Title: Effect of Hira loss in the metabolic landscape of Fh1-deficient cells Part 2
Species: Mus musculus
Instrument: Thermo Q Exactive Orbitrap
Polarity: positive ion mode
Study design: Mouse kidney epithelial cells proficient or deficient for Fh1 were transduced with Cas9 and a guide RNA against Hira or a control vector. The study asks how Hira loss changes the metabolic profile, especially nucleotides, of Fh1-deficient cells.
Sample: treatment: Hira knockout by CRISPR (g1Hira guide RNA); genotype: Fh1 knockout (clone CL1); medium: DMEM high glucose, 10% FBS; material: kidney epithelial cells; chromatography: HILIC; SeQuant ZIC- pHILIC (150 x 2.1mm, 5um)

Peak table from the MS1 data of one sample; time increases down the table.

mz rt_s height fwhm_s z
714.558 766 3.4e5 7 -
519.179 766 3.0e5 52 -
709.934 766 2.7e5 34 -
823.261 766 1.7e5 31 -
279.064 766 1.6e5 5 -
830.778 767 4.3e5 6 -
288.253 767 3.9e5 208 -
502.986 767 2.0e5 13 -
397.165 767 1.8e5 16 -
790.725 767 1.5e5 10 -
426.991 768 1.4e5 16 -
611.026 768 1.3e5 11 -
186.016 770 6.8e5 8 -
142.948 770 1.6e5 10 -
207.998 770 1.4e5 5 -
416.860 770 1.3e5 5 -
364.065 771 4.7e5 13 -
401.247 771 1.3e5 105 -
134.045 772 4.0e5 9 -
177.051 772 3.7e5 9 -
654.184 772 2.5e5 10 -
427.095 773 5.6e5 10 -
206.152 773 5.2e5 14 2
90.055 773 5.1e5 5 -
84.044 773 4.6e5 8 -
830.696 773 2.2e5 29 -
767.027 773 2.2e5 29 -
157.097 773 1.7e5 183 -
621.568 773 1.6e5 16 -
620.072 773 1.6e5 34 -
86.096 773 1.4e5 28 -
168.069 773 1.3e5 43 -
184.065 773 1.3e5 53 -
212.087 775 9.9e5 34 -
212.112 775 2.8e5 20 -
767.412 775 2.5e5 18 -
212.012 775 2.4e5 29 -
621.443 775 1.8e5 18 -
710.363 775 1.4e5 16 -
329.159 775 1.3e5 312 -
212.071 775 1.3e5 24 -
176.037 776 5.8e5 9 -
627.947 776 3.2e5 15 -
725.925 776 3.0e5 26 -
719.090 776 2.2e5 29 -
303.047 776 1.7e5 11 -
856.535 776 1.5e5 11 -
570.999 777 7.0e5 19 1
213.094 777 5.9e5 85 -
525.029 777 5.6e5 14 -
529.970 777 5.3e5 9 1
605.979 777 3.3e5 24 -
710.221 777 2.6e5 18 -
619.949 777 1.5e5 6 -
621.317 777 1.2e5 26 -
831.363 778 5.0e5 29 -
274.014 778 3.8e5 13 -
710.078 778 2.5e5 33 -
261.037 780 1.1e6 9 -
225.016 780 9.9e5 9 -
98.984 780 9.4e5 33 -
247.094 780 9.4e5 28 1
243.026 780 8.9e5 9 -
127.039 780 8.4e5 9 -
278.063 780 8.3e5 9 -
768.032 780 6.2e5 10 1
283.019 780 6.1e5 11 -
207.005 780 3.5e5 9 -
790.015 780 2.6e5 7 -
212.180 780 2.5e5 52 -
521.066 780 2.4e5 6 -
744.082 781 7.5e5 10 1
442.147 781 4.4e5 10 -
372.545 781 2.4e5 13 -
374.106 782 3.1e5 11 -
277.103 783 2.2e5 8 -
823.428 783 1.5e5 10 -
243.072 783 1.5e5 6 -
383.217 785 3.0e5 315 -
347.149 785 1.4e5 25 -
175.144 786 6.9e5 11 -
335.090 786 2.0e5 9 -
305.098 787 1.5e5 6 -
529.987 788 1.0e6 28 -
713.390 792 1.5e5 9 -
426.007 792 1.3e5 20 -
530.989 792 1.3e5 24 -
404.025 793 7.0e5 18 1
709.933 793 1.7e5 16 -
252.054 793 1.2e5 5 -
340.081 795 1.9e5 6 -
237.169 795 1.3e5 127 -
132.077 796 5.5e5 6 -
112.050 797 1.5e5 9 -
260.020 798 1.2e6 9 -
202.017 798 3.7e5 6 -
857.670 798 3.6e5 25 -
745.033 798 3.3e5 9 -
780.065 798 2.4e5 41 -
254.161 798 2.0e5 19 -
212.124 798 1.8e5 25 -
282.002 798 1.6e5 8 -
779.518 800 9.8e5 44 -
188.116 800 7.6e5 9 -
98.984 800 7.2e5 8 -
375.224 800 7.0e5 9 1
779.336 800 5.9e5 34 -
449.126 800 5.3e5 8 -
221.011 800 3.9e5 9 -
164.128 800 2.3e5 15 -
192.033 800 2.0e5 9 -
857.069 800 1.4e5 10 -
142.086 800 1.4e5 320 -
382.200 800 1.3e5 28 -
635.141 801 5.6e5 9 1
188.176 801 4.8e5 75 -
86.060 801 3.7e5 310 -
212.062 801 3.1e5 13 -
139.015 801 2.2e5 348 -
365.207 801 1.6e5 170 -
714.475 802 1.1e6 30 2
746.098 802 9.2e5 10 1
444.031 802 3.7e5 10 -
715.309 802 1.4e5 19 -
590.089 804 3.8e5 10 -
277.103 805 6.9e5 8 -
857.169 805 2.4e5 22 -
709.887 805 1.7e5 15 -
744.588 805 1.6e5 13 -
259.092 805 1.6e5 5 -
98.984 806 6.0e5 5 -
779.882 806 4.7e5 30 -
556.138 806 3.8e5 9 -
355.019 806 2.6e5 8 -
768.079 806 1.3e5 9 -
142.948 807 2.3e5 25 -
171.076 807 1.5e5 52 -
744.768 809 1.7e5 9 -
710.890 809 1.7e5 9 -
245.077 810 8.3e5 9 -
659.825 810 4.9e5 13 -
364.203 810 4.2e5 10 2
285.069 810 3.7e5 9 -
767.336 810 1.8e5 11 -
612.695 810 1.8e5 24 -
474.175 810 1.5e5 8 -
98.984 811 6.2e5 6 -
857.369 811 4.1e5 8 -
715.225 811 1.7e5 14 -
160.076 811 1.5e5 27 -
187.000 811 1.3e5 28 -
249.071 812 9.6e5 9 -
659.979 812 3.3e5 22 -
168.990 812 2.8e5 9 -
190.972 812 2.0e5 6 -
857.870 812 1.3e5 27 -
271.053 814 2.0e5 8 -
780.156 814 1.9e5 20 -
183.965 814 1.2e5 6 -
857.469 815 3.8e5 23 -
142.938 815 2.9e5 9 -
330.073 815 2.2e5 39 -
262.888 815 1.7e5 8 -
708.470 815 1.2e5 8 -
779.609 816 1.0e6 41 -
713.222 818 1.6e5 25 -
612.837 818 1.2e5 25 -
711.056 819 1.5e5 15 -
823.428 819 1.2e5 20 -
779.792 820 7.7e5 39 -
714.392 820 6.2e5 30 -
659.747 820 4.7e5 16 -
779.974 820 4.7e5 9 -
715.144 820 3.8e5 14 -
659.901 820 3.3e5 30 -
744.502 820 1.7e5 14 -
779.427 821 1.2e6 20 -
214.647 821 9.1e5 5 -
185.128 821 7.9e5 16 -
98.984 821 6.8e5 16 -
659.593 821 3.9e5 10 -
295.059 821 2.7e5 8 -
660.210 821 1.5e5 17 -
857.768 823 2.7e5 8 -
612.766 823 1.5e5 9 -
221.138 823 1.4e5 113 -
277.199 823 1.3e5 113 -
659.670 824 6.5e5 9 -
857.369 824 3.2e5 22 -
715.309 824 1.8e5 9 -
713.140 824 1.3e5 15 -
702.897 824 1.3e5 20 -
857.569 825 3.0e5 22 -
528.940 825 2.5e5 24 -
212.066 825 2.1e5 14 -
547.972 825 1.9e5 19 -
212.128 825 1.7e5 14 -
714.308 825 1.5e5 15 -
310.008 825 1.4e5 9 -
444.031 826 1.1e6 19 1
506.958 826 1.0e6 23 1
715.060 826 5.3e5 35 -
830.781 826 2.3e5 5 3
716.556 826 1.4e5 8 -
604.921 826 1.3e5 19 -
212.012 828 1.8e5 38 -
466.013 828 1.7e5 22 -
523.971 828 1.6e5 20 -
191.128 828 1.3e5 327 -
369.249 829 1.4e6 14 1
779.700 829 9.5e5 37 -
660.056 829 2.7e5 10 -
212.078 829 1.7e5 9 -
659.515 829 1.3e5 30 -
132.077 830 3.8e5 5 -
606.084 830 2.4e5 9 -
179.128 831 9.9e5 14 2
715.227 831 2.2e5 22 -
254.033 833 1.6e5 14 -
779.244 834 3.8e5 15 -
130.086 835 2.4e5 18 -
212.128 838 1.7e5 15 -
830.778 840 1.3e5 9 -
372.035 844 4.8e5 11 -
486.063 844 2.3e5 8 -
212.078 844 1.7e5 35 -
212.009 844 1.4e5 25 -
243.158 845 8.8e5 13 2
212.112 845 1.5e5 25 -
306.075 845 1.2e5 22 -
779.427 847 7.9e5 5 -
618.073 847 2.6e5 15 -
505.975 847 2.4e5 24 -
403.232 848 1.0e6 320 -
137.065 848 5.0e5 9 -
132.077 848 3.0e5 6 -
137.026 848 2.7e5 8 -
137.061 848 2.5e5 8 -
881.603 848 2.2e5 13 -
222.170 848 1.5e5 143 -
174.124 848 1.5e5 8 -
137.084 848 1.2e5 11 -
137.076 849 9.0e5 15 -
635.189 849 6.7e5 9 1
857.269 849 4.3e5 18 -
137.054 849 4.0e5 13 -
342.202 849 2.3e5 75 -
105.074 849 2.0e5 139 -
212.066 849 1.9e5 5 -
835.154 849 1.8e5 10 -
295.059 849 1.5e5 5 -
98.984 850 6.6e5 20 -
137.087 850 2.7e5 14 -
94.065 850 2.1e5 16 -
468.066 850 1.5e5 10 -
172.097 850 1.3e5 330 -
138.068 852 9.1e5 14 -
617.948 852 4.2e5 14 -
202.180 852 1.4e5 301 -
506.296 853 1.3e5 77 -
793.396 854 2.1e5 16 -
137.051 855 1.9e5 14 -
98.984 857 7.2e5 13 -
881.493 858 1.4e5 10 -
881.606 859 2.2e5 9 -
779.607 861 5.1e5 6 -
881.548 861 2.1e5 13 -
793.644 861 1.6e5 20 -
881.719 861 1.4e5 18 -
133.097 862 7.9e5 18 -
116.071 862 6.4e5 18 -
405.009 863 1.0e6 10 1
422.036 863 4.9e5 10 -
250.038 863 4.8e5 13 -
186.124 863 3.5e5 19 -
115.087 863 1.6e5 14 -
603.023 864 9.3e5 11 1
581.041 864 4.4e5 9 -
793.494 864 1.9e5 32 -
367.080 864 1.4e5 6 -
625.005 866 2.7e5 10 -
835.153 866 1.9e5 13 -
255.097 867 9.8e5 16 1
144.102 868 9.1e5 11 1
372.216 868 2.4e5 16 -
189.135 869 1.8e5 10 -
835.199 869 1.4e5 14 -
188.139 871 1.1e6 11 1
341.003 871 2.0e5 48 -
322.993 871 1.6e5 56 -
440.097 872 2.3e5 10 -
212.112 872 1.3e5 16 -
705.938 873 1.5e5 30 -
545.981 874 2.3e5 37 -
362.985 874 1.8e5 53 -
98.984 877 7.1e5 16 -
212.063 878 2.2e5 14 -
212.129 878 1.6e5 10 -
523.998 879 1.0e6 34 1
793.746 879 1.8e5 9 -
216.632 881 7.9e5 11 2
553.057 881 3.4e5 10 -
793.544 881 1.8e5 20 -
212.013 881 1.2e5 14 -
477.063 882 7.0e5 10 1
347.170 882 3.0e5 315 1
575.041 882 2.3e5 10 -
499.044 882 1.8e5 10 -
212.180 882 1.6e5 27 -
98.984 883 6.7e5 6 -
432.256 883 2.0e5 11 -
235.154 883 1.6e5 327 -
666.168 883 1.2e5 8 -
767.257 885 1.4e5 13 -
98.984 891 6.8e5 13 -
212.061 892 1.4e5 14 -
224.186 896 3.0e5 350 -
212.065 896 1.5e5 18 -
261.121 897 1.3e5 59 -
262.907 899 2.8e5 29 -
164.930 900 1.9e5 25 -
142.948 901 5.6e5 46 -
779.609 901 1.3e5 10 -
325.161 902 1.5e5 16 -
354.035 904 1.3e5 20 -
212.112 904 1.2e5 6 -
618.072 906 1.8e5 16 -
315.158 907 8.4e5 67 1
98.984 907 6.7e5 10 -
270.148 907 2.5e5 89 -
425.214 907 1.5e5 56 -
831.195 910 2.2e5 34 -
147.105 910 1.6e5 11 -
212.078 910 1.5e5 33 -
767.411 910 1.4e5 20 -
835.468 911 1.7e5 6 -
112.112 911 1.4e5 14 -
188.139 912 2.6e5 13 -
387.030 912 2.1e5 23 -
340.190 914 6.3e5 15 -
129.139 914 4.1e5 15 -
487.108 914 1.4e5 15 -
293.218 915 6.3e5 9 -
212.081 915 3.6e5 19 -
289.053 915 3.4e5 16 -
831.028 915 3.1e5 13 -
706.083 915 2.5e5 6 -
830.779 915 1.9e5 22 -
212.178 915 1.7e5 20 -
511.155 915 1.7e5 10 -
705.939 915 1.6e5 32 -
835.363 915 1.3e5 9 -
129.102 916 1.1e6 13 -
84.081 916 9.1e5 11 -
212.106 916 6.7e5 102 -
148.110 916 4.7e5 11 -
212.103 916 4.3e5 46 -
191.077 916 4.0e5 16 -
203.223 916 2.7e5 13 -
212.112 916 1.6e5 13 -
191.103 916 1.6e5 9 -
569.288 916 1.5e5 13 -
107.070 916 1.4e5 286 -
267.071 916 1.2e5 14 -
128.071 917 3.1e5 24 -
111.055 917 2.0e5 29 -
212.065 917 2.0e5 13 -
212.012 917 1.6e5 56 -
98.984 919 6.5e5 6 -
100.076 919 3.1e5 350 -
399.144 919 2.6e5 23 -
212.128 919 2.1e5 29 -
212.009 919 1.9e5 14 -
101.107 919 1.6e5 16 -
670.103 919 1.2e5 14 -
618.198 919 1.2e5 8 -
830.946 920 2.2e5 14 -
357.253 920 1.2e5 15 -
212.062 921 2.1e5 15 -
709.159 921 1.8e5 18 -
221.138 923 1.6e5 205 -
250.051 924 3.5e5 33 -
445.165 924 2.9e5 30 -
831.112 924 2.6e5 36 -
382.200 925 2.1e5 37 -
831.362 925 1.3e5 10 -
763.555 926 1.4e5 9 -
150.112 926 1.3e5 312 -
180.159 926 1.3e5 280 -
244.140 929 1.7e5 14 -
661.682 929 1.3e5 12 -
252.163 930 7.0e5 15 2
503.318 930 1.2e5 13 -
763.246 933 2.8e5 13 -
98.984 934 7.8e5 23 -
175.109 934 5.8e5 16 -
830.945 934 2.3e5 23 -
763.321 934 2.0e5 18 -
709.088 934 1.8e5 8 -
115.075 934 1.3e5 75 -
